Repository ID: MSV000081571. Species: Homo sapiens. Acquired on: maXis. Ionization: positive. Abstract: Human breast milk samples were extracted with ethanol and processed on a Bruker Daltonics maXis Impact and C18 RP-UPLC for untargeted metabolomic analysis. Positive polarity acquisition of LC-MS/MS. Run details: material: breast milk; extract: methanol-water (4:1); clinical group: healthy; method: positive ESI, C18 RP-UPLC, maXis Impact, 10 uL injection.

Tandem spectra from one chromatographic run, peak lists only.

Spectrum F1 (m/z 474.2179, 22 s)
1) <86.097, 415>
2) <87.099, 26>
3) <91.037, 24>
4) <127.039, 66>
5) <132.067, 20>
6) <132.101, 999>
7) <133.059, 34>
8) <133.106, 70>
9) <145.050, 39>
10) <163.059, 115>

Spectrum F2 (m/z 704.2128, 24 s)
1) <145.049, 57>
2) <163.060, 173>
3) <272.065, 29>
4) <325.113, 63>
5) <343.124, 25>
6) <353.091, 52>
7) <362.096, 349>
8) <363.097, 29>
9) <365.105, 999>
10) <366.108, 47>

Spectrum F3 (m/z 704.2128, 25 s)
1) <145.049, 58>
2) <163.060, 178>
3) <272.065, 39>
4) <281.070, 32>
5) <325.112, 71>
6) <353.091, 60>
7) <362.097, 326>
8) <363.099, 37>
9) <365.105, 999>
10) <366.109, 63>

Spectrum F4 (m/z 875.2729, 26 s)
1) <272.065, 10>
2) <281.068, 14>
3) <353.088, 50>
4) <362.097, 999>
5) <363.098, 80>
6) <364.091, 22>
7) <533.153, 138>
8) <533.658, 46>
9) <534.162, 14>

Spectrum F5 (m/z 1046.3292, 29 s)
1) <163.061, 50>
2) <325.114, 47>
3) <343.125, 38>
4) <362.096, 999>
5) <363.097, 89>
6) <364.099, 25>
7) <365.107, 127>
8) <533.156, 379>
9) <533.654, 217>
10) <534.157, 51>

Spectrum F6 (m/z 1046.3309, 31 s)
1) <163.060, 60>
2) <325.113, 62>
3) <343.125, 60>
4) <362.096, 999>
5) <363.099, 96>
6) <365.106, 124>
7) <533.156, 459>
8) <533.657, 200>
9) <534.159, 99>
10) <534.655, 23>

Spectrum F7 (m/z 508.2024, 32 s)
1) <97.029, 40>
2) <120.080, 999>
3) <120.121, 32>
4) <121.083, 118>
5) <131.049, 88>
6) <145.051, 55>
7) <149.061, 58>
8) <163.063, 38>
9) <166.086, 826>
10) <365.104, 95>

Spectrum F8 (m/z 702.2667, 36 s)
1) <145.050, 141>
2) <163.058, 277>
3) <272.064, 104>
4) <281.072, 58>
5) <325.114, 195>
6) <343.121, 44>
7) <353.093, 156>
8) <362.098, 999>
9) <363.097, 50>
10) <365.106, 161>

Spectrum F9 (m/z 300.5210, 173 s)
1) <84.081, 125>
2) <169.130, 129>
3) <185.050, 88>
4) <197.004, 70>
5) <197.103, 999>
6) <198.122, 75>
7) <214.131, 443>
8) <247.085, 99>
9) <260.202, 93>
10) <285.198, 264>

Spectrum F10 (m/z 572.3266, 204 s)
1) <183.149, 999>
2) <211.144, 829>
3) <252.108, 617>
4) <282.182, 549>
5) <365.203, 719>
6) <379.174, 292>
7) <413.734, 294>
8) <448.224, 348>
9) <456.279, 355>
10) <519.270, 368>

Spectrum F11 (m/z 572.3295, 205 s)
1) <110.071, 385>
2) <183.149, 999>
3) <211.142, 525>
4) <252.108, 210>
5) <282.180, 259>
6) <308.182, 277>
7) <365.205, 564>
8) <365.707, 208>
9) <413.734, 188>
10) <519.267, 187>

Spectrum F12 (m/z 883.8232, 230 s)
1) <169.132, 664>
2) <183.151, 728>
3) <205.119, 966>
4) <211.143, 742>
5) <280.166, 877>
6) <298.174, 685>
7) <572.330, 957>
8) <572.832, 677>
9) <729.401, 999>
10) <862.486, 689>

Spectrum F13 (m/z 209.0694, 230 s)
1) <105.032, 71>
2) <108.018, 52>
3) <109.069, 50>
4) <151.031, 56>
5) <153.047, 50>
6) <155.039, 189>
7) <173.047, 194>
8) <186.932, 53>
9) <191.057, 359>
10) <209.069, 999>

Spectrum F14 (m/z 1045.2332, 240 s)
1) <205.117, 410>
2) <243.108, 999>
3) <280.171, 456>
4) <298.172, 495>
5) <372.151, 857>
6) <426.235, 706>
7) <485.234, 908>
8) <572.328, 424>
9) <598.317, 537>
10) <862.470, 666>

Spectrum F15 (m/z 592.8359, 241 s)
1) <120.081, 502>
2) <197.100, 312>
3) <198.126, 278>
4) <217.135, 434>
5) <226.119, 999>
6) <244.165, 766>
7) <245.129, 332>
8) <339.201, 345>
9) <507.224, 274>
10) <582.355, 303>

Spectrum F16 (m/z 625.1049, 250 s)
1) <331.951, 34>
2) <413.981, 25>
3) <455.989, 32>
4) <476.002, 27>
5) <477.988, 71>
6) <540.007, 156>
7) <541.009, 39>
8) <558.015, 43>
9) <622.029, 999>
10) <623.030, 361>

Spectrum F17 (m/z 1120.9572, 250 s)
1) <199.178, 510>
2) <426.232, 740>
3) <572.325, 536>
4) <598.314, 595>
5) <784.942, 999>
6) <785.442, 870>
7) <862.476, 537>
8) <863.484, 451>
9) <895.996, 501>
10) <1120.953, 619>

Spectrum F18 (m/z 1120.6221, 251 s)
1) <197.128, 743>
2) <199.179, 692>
3) <205.117, 573>
4) <298.176, 911>
5) <426.237, 658>
6) <598.320, 723>
7) <615.359, 577>
8) <784.949, 999>
9) <785.439, 667>
10) <862.479, 755>

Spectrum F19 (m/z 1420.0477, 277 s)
1) <183.149, 707>
2) <185.164, 381>
3) <211.144, 518>
4) <213.160, 573>
5) <310.212, 999>
6) <311.215, 294>
7) <354.179, 330>
8) <453.243, 386>
9) <1415.040, 532>
10) <1420.045, 363>

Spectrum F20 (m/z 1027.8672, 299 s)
1) <183.147, 468>
2) <211.144, 527>
3) <226.119, 999>
4) <244.167, 353>
5) <323.173, 269>
6) <339.211, 231>
7) <436.254, 329>
8) <687.384, 719>
9) <687.881, 491>
10) <688.393, 230>

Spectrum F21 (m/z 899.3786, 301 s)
1) <86.096, 294>
2) <110.072, 269>
3) <183.149, 749>
4) <198.126, 287>
5) <211.142, 468>
6) <226.117, 999>
7) <323.171, 488>
8) <469.274, 294>
9) <511.289, 361>
10) <598.300, 359>

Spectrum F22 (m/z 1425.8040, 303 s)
1) <183.149, 340>
2) <211.143, 304>
3) <226.119, 999>
4) <323.170, 247>
5) <436.255, 776>
6) <511.286, 290>
7) <598.299, 309>
8) <624.370, 290>
9) <1190.168, 283>
10) <1190.408, 249>

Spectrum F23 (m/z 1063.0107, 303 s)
1) <169.132, 172>
2) <183.143, 241>
3) <211.144, 305>
4) <226.117, 999>
5) <323.168, 310>
6) <327.165, 223>
7) <354.180, 161>
8) <436.250, 185>
9) <484.786, 184>
10) <624.372, 202>

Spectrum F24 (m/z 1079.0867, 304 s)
1) <129.103, 221>
2) <183.149, 412>
3) <198.124, 323>
4) <211.143, 451>
5) <226.118, 999>
6) <226.152, 251>
7) <354.177, 303>
8) <453.238, 200>
9) <624.367, 256>
10) <640.392, 257>

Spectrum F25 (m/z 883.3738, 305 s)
1) <115.086, 137>
2) <183.149, 351>
3) <211.143, 226>
4) <226.118, 999>
5) <227.121, 144>
6) <323.171, 246>
7) <341.181, 410>
8) <533.305, 137>
9) <640.375, 165>
10) <753.449, 142>

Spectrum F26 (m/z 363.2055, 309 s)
1) <183.069, 76>
2) <201.078, 105>
3) <219.089, 258>
4) <220.094, 22>
5) <237.100, 999>
6) <238.103, 79>
7) <239.102, 21>
8) <255.110, 95>
9) <256.113, 14>
10) <363.201, 29>

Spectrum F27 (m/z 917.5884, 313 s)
1) <183.148, 624>
2) <198.123, 211>
3) <211.144, 342>
4) <226.118, 999>
5) <226.153, 211>
6) <323.171, 361>
7) <354.178, 251>
8) <436.255, 218>
9) <511.286, 218>
10) <640.378, 305>

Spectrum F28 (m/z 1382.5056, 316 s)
1) <211.144, 483>
2) <226.118, 544>
3) <268.165, 543>
4) <367.236, 456>
5) <410.241, 607>
6) <473.239, 460>
7) <566.328, 518>
8) <1363.729, 999>
9) <1364.734, 685>
10) <1365.731, 471>

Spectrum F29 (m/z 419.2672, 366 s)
1) <211.100, 141>
2) <229.111, 214>
3) <247.121, 630>
4) <248.126, 81>
5) <265.132, 999>
6) <266.136, 115>
7) <267.137, 15>
8) <283.144, 142>
9) <401.254, 32>
10) <419.268, 38>

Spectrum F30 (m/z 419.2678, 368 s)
1) <211.099, 135>
2) <229.110, 207>
3) <230.114, 19>
4) <247.121, 627>
5) <248.124, 47>
6) <265.131, 999>
7) <266.135, 93>
8) <267.134, 27>
9) <283.142, 168>
10) <419.269, 30>

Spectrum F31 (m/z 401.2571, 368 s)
1) <211.100, 100>
2) <229.111, 200>
3) <247.122, 562>
4) <248.123, 66>
5) <249.157, 56>
6) <250.159, 16>
7) <265.131, 999>
8) <266.135, 64>
9) <283.142, 112>
10) <288.149, 20>

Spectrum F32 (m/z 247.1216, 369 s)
1) <83.067, 95>
2) <105.074, 109>
3) <111.012, 85>
4) <133.066, 107>
5) <139.021, 85>
6) <145.076, 89>
7) <211.099, 387>
8) <214.153, 92>
9) <229.117, 277>
10) <247.121, 999>

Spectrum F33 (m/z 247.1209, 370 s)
1) <97.031, 114>
2) <161.041, 80>
3) <163.028, 89>
4) <195.119, 78>
5) <211.097, 170>
6) <212.111, 97>
7) <229.112, 277>
8) <230.112, 131>
9) <237.298, 82>
10) <247.119, 999>

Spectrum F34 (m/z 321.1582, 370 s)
1) <100.989, 123>
2) <131.002, 129>
3) <149.009, 158>
4) <167.022, 330>
5) <211.098, 223>
6) <229.110, 121>
7) <247.126, 502>
8) <265.131, 999>
9) <266.138, 206>
10) <321.158, 186>

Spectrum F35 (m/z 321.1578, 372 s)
1) <98.973, 108>
2) <131.004, 158>
3) <167.022, 450>
4) <211.097, 176>
5) <220.868, 177>
6) <229.114, 185>
7) <247.123, 556>
8) <265.132, 999>
9) <266.139, 127>
10) <283.140, 230>

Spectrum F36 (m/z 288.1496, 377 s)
1) <124.072, 74>
2) <137.134, 68>
3) <211.098, 184>
4) <229.109, 172>
5) <231.091, 72>
6) <247.123, 327>
7) <265.133, 999>
8) <266.139, 88>
9) <269.132, 77>
10) <283.141, 112>

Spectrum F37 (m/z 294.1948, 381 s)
1) <112.029, 321>
2) <131.002, 413>
3) <134.995, 82>
4) <149.010, 665>
5) <167.021, 788>
6) <223.050, 555>
7) <239.135, 220>
8) <257.140, 225>
9) <275.152, 999>
10) <276.150, 87>

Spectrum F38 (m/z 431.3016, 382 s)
1) <112.027, 465>
2) <131.002, 255>
3) <149.010, 326>
4) <167.024, 490>
5) <203.110, 240>
6) <223.047, 999>
7) <275.154, 392>
8) <293.166, 326>
9) <331.177, 520>
10) <349.188, 420>

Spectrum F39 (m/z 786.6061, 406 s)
1) <95.088, 93>
2) <184.073, 999>
3) <320.995, 71>
4) <337.277, 88>
5) <350.270, 68>
6) <527.007, 113>
7) <603.528, 358>
8) <604.541, 107>
9) <732.953, 69>
10) <786.604, 77>

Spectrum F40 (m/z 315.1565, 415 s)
1) <149.058, 116>
2) <219.176, 79>
3) <239.130, 152>
4) <253.081, 97>
5) <257.142, 200>
6) <259.144, 75>
7) <275.152, 999>
8) <276.153, 115>
9) <277.167, 70>
10) <293.162, 627>

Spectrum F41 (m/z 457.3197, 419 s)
1) <239.131, 140>
2) <240.133, 24>
3) <257.142, 192>
4) <258.144, 26>
5) <275.153, 999>
6) <276.157, 140>
7) <277.184, 43>
8) <293.163, 396>
9) <294.166, 54>
10) <311.175, 45>

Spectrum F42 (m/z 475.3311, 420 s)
1) <239.129, 98>
2) <240.135, 37>
3) <257.141, 220>
4) <258.144, 45>
5) <275.152, 999>
6) <276.156, 94>
7) <293.165, 437>
8) <294.164, 36>
9) <311.176, 41>
10) <475.333, 26>

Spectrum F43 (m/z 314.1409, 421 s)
1) <107.084, 72>
2) <149.058, 68>
3) <225.056, 60>
4) <239.135, 196>
5) <257.141, 313>
6) <271.098, 65>
7) <275.153, 999>
8) <276.160, 61>
9) <293.164, 395>
10) <309.141, 68>

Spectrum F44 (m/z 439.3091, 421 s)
1) <201.182, 37>
2) <239.132, 144>
3) <240.132, 41>
4) <257.143, 202>
5) <258.144, 46>
6) <275.152, 999>
7) <276.157, 90>
8) <293.163, 367>
9) <294.166, 49>
10) <311.174, 41>

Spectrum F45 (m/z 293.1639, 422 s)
1) <111.009, 27>
2) <239.130, 164>
3) <240.133, 80>
4) <257.143, 222>
5) <258.149, 49>
6) <259.136, 33>
7) <275.152, 999>
8) <275.201, 26>
9) <276.155, 139>
10) <293.163, 381>

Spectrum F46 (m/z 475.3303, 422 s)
1) <239.131, 131>
2) <257.141, 231>
3) <275.153, 999>
4) <276.156, 107>
5) <291.125, 29>
6) <293.162, 435>
7) <294.167, 50>
8) <311.177, 71>
9) <439.300, 29>
10) <457.316, 43>

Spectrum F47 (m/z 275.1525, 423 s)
1) <146.995, 29>
2) <165.003, 27>
3) <184.025, 23>
4) <223.158, 31>
5) <232.155, 19>
6) <234.113, 22>
7) <239.130, 187>
8) <257.142, 224>
9) <258.142, 70>
10) <275.153, 999>

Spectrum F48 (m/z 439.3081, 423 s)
1) <201.182, 31>
2) <239.136, 147>
3) <240.139, 30>
4) <257.140, 277>
5) <258.141, 43>
6) <275.152, 999>
7) <276.154, 116>
8) <293.162, 377>
9) <294.166, 48>
10) <311.176, 27>

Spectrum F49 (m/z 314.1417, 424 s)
1) <105.039, 98>
2) <149.057, 68>
3) <239.138, 91>
4) <257.141, 331>
5) <271.098, 316>
6) <275.152, 999>
7) <276.159, 130>
8) <293.163, 337>
9) <294.162, 140>
10) <311.178, 91>

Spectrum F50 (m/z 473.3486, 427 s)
1) <112.027, 551>
2) <149.012, 190>
3) <167.022, 313>
4) <217.127, 513>
5) <223.049, 999>
6) <285.174, 236>
7) <303.185, 626>
8) <322.227, 279>
9) <359.211, 308>
10) <377.222, 223>

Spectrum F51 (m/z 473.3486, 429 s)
1) <112.029, 514>
2) <131.001, 265>
3) <149.012, 294>
4) <167.021, 305>
5) <217.126, 618>
6) <223.048, 999>
7) <303.186, 809>
8) <322.226, 254>
9) <359.209, 427>
10) <377.222, 297>

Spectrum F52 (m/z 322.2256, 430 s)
1) <112.027, 286>
2) <131.002, 319>
3) <149.012, 308>
4) <167.022, 646>
5) <223.049, 614>
6) <267.165, 192>
7) <285.176, 354>
8) <286.171, 147>
9) <303.185, 999>
10) <304.185, 178>

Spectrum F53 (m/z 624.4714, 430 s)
1) <112.028, 128>
2) <217.127, 333>
3) <223.048, 137>
4) <322.226, 360>
5) <322.726, 140>
6) <325.234, 875>
7) <359.209, 76>
8) <540.005, 135>
9) <558.015, 64>
10) <622.029, 999>

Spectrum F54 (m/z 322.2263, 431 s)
1) <112.026, 219>
2) <131.002, 288>
3) <149.013, 277>
4) <167.023, 347>
5) <223.050, 480>
6) <267.160, 183>
7) <283.157, 145>
8) <285.173, 257>
9) <301.168, 318>
10) <303.183, 999>

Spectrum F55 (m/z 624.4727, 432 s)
1) <217.127, 197>
2) <223.048, 54>
3) <322.227, 243>
4) <322.728, 82>
5) <325.235, 999>
6) <326.238, 98>
7) <377.221, 47>
8) <477.991, 50>
9) <540.004, 122>
10) <622.029, 971>

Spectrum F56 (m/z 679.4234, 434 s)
1) <267.163, 116>
2) <285.174, 238>
3) <303.185, 999>
4) <304.190, 200>
5) <321.196, 226>
6) <341.200, 177>
7) <359.211, 422>
8) <375.251, 249>
9) <377.221, 156>
10) <569.411, 188>

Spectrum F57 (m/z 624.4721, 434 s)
1) <217.127, 234>
2) <223.049, 89>
3) <322.227, 281>
4) <322.728, 125>
5) <325.235, 999>
6) <326.239, 71>
7) <359.210, 77>
8) <377.222, 43>
9) <540.007, 83>
10) <622.029, 631>

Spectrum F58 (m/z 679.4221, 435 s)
1) <267.166, 113>
2) <285.175, 217>
3) <303.184, 999>
4) <304.186, 154>
5) <321.193, 161>
6) <341.201, 247>
7) <359.210, 416>
8) <375.251, 308>
9) <377.219, 117>
10) <569.411, 164>

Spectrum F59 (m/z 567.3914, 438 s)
1) <267.159, 330>
2) <283.161, 226>
3) <285.174, 181>
4) <301.169, 507>
5) <303.182, 999>
6) <304.187, 214>
7) <311.183, 177>
8) <321.196, 201>
9) <329.198, 123>
10) <567.396, 327>

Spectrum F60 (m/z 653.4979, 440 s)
1) <217.129, 54>
2) <293.180, 25>
3) <325.234, 843>
4) <326.239, 238>
5) <327.162, 45>
6) <327.237, 24>
7) <335.230, 32>
8) <335.733, 26>
9) <351.250, 999>
10) <352.254, 130>
